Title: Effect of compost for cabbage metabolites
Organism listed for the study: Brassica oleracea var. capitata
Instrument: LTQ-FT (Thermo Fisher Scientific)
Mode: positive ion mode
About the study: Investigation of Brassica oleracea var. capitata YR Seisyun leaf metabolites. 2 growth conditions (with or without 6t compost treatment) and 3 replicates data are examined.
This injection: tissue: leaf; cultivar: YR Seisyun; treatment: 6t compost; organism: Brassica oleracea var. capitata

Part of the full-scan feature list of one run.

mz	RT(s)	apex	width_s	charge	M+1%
154.999	87	1.1e4	15	-	-
1102.773	87	1.0e4	19	-	-
154.998	87	1.0e4	9	-	-
1101.557	87	1.0e4	13	1	57
405.455	87	1.0e4	9	-	-
405.217	87	9.6e3	14	-	-
235.173	87	9.1e3	15	-	-
1118.655	87	8.5e3	10	1	65
1220.567	87	8.5e3	18	-	-
834.363	87	8.5e3	13	-	-
405.465	87	8.2e3	7	-	-
1123.052	87	8.1e3	12	-	-
405.187	87	7.6e3	12	-	-
821.392	87	7.5e3	13	-	-
265.955	90	2.1e4	8	-	-
1114.520	90	7.3e3	18	2	94
1101.633	93	2.4e4	24	1	61
377.042	93	2.0e4	10	-	-
1116.059	93	1.5e4	9	-	-
269.948	93	1.5e4	9	-	-
657.266	93	1.5e4	7	-	-
570.326	93	1.4e4	5	-	-
822.411	93	9.9e3	18	-	-
153.999	93	9.3e3	30	-	-
154.999	93	9.2e3	9	-	-
642.275	93	8.9e3	11	-	-
611.300	93	8.2e3	9	-	-
304.629	93	8.0e3	18	-	-
608.266	93	8.0e3	18	-	-
310.996	93	7.5e3	19	-	-
810.804	93	7.1e3	14	-	-
810.340	94	4.0e4	9	-	-
154.001	94	1.8e4	11	-	-
376.043	94	1.0e4	28	-	-
154.999	94	9.2e3	14	-	-
405.219	94	9.0e3	14	-	-
265.954	97	2.8e4	14	-	-
810.840	102	4.0e4	7	-	-
834.411	102	3.1e4	7	2	74
405.461	102	2.2e4	7	-	-
269.948	102	1.8e4	19	-	-
313.992	102	1.7e4	10	-	-
309.986	102	1.6e4	7	-	-
1362.771	102	1.5e4	19	-	-
154.999	102	1.0e4	10	-	-
609.221	102	1.0e4	28	-	-
311.005	102	9.0e3	17	-	-
203.096	102	7.6e3	24	-	-
235.179	104	4.4e4	25	-	-
236.184	107	3.0e4	9	-	-
540.948	115	4.5e4	7	-	-
810.339	115	4.2e4	7	-	-
235.183	115	3.8e4	7	-	-
154.001	115	2.4e4	8	-	-
811.441	115	2.2e4	9	-	-
551.353	115	2.0e4	12	-	-
304.647	115	1.8e4	14	-	-
309.986	115	1.2e4	9	-	-
610.240	115	1.2e4	9	-	-
810.978	115	1.1e4	10	-	-
155.000	115	1.0e4	7	-	-
154.000	115	9.6e3	8	-	-
153.998	118	7.5e3	6	-	-
235.184	119	8.8e3	12	-	-
265.952	125	1.1e4	20	-	-
310.995	125	8.0e3	23	-	-
308.977	125	7.5e3	16	-	-
540.946	127	2.6e4	14	-	-
380.032	127	2.4e4	26	1	28
810.340	127	2.1e4	9	-	-
1362.767	127	1.5e4	21	-	-
269.948	127	1.2e4	22	-	-
154.001	127	1.1e4	12	-	-
1080.889	127	1.1e4	15	-	-
611.263	127	7.0e3	23	-	-
1360.760	129	3.1e4	14	-	-
818.397	129	9.6e3	12	2	133
570.826	129	9.6e3	5	-	-
267.949	130	1.2e4	15	-	-
305.135	130	7.6e3	9	-	-
818.872	130	7.5e3	14	-	-
811.401	132	4.0e4	15	-	-
311.992	132	2.5e4	14	-	-
311.988	132	1.7e4	14	-	-
153.998	132	1.3e4	14	-	-
309.002	132	1.3e4	22	-	-
235.176	133	3.3e4	14	-	-
405.196	133	3.2e4	14	-	-
1101.617	133	2.7e4	8	-	-
405.447	133	2.3e4	14	-	-
1080.554	133	1.7e4	23	-	-
811.902	133	1.6e4	21	-	-
579.270	133	1.5e4	11	-	-
657.265	133	1.2e4	21	-	-
541.281	133	1.2e4	21	-	-
570.325	133	1.1e4	15	-	-
611.277	133	1.1e4	13	-	-
223.534	133	9.1e3	8	-	-
1217.469	133	9.0e3	8	-	-
1123.050	133	8.3e3	16	-	-
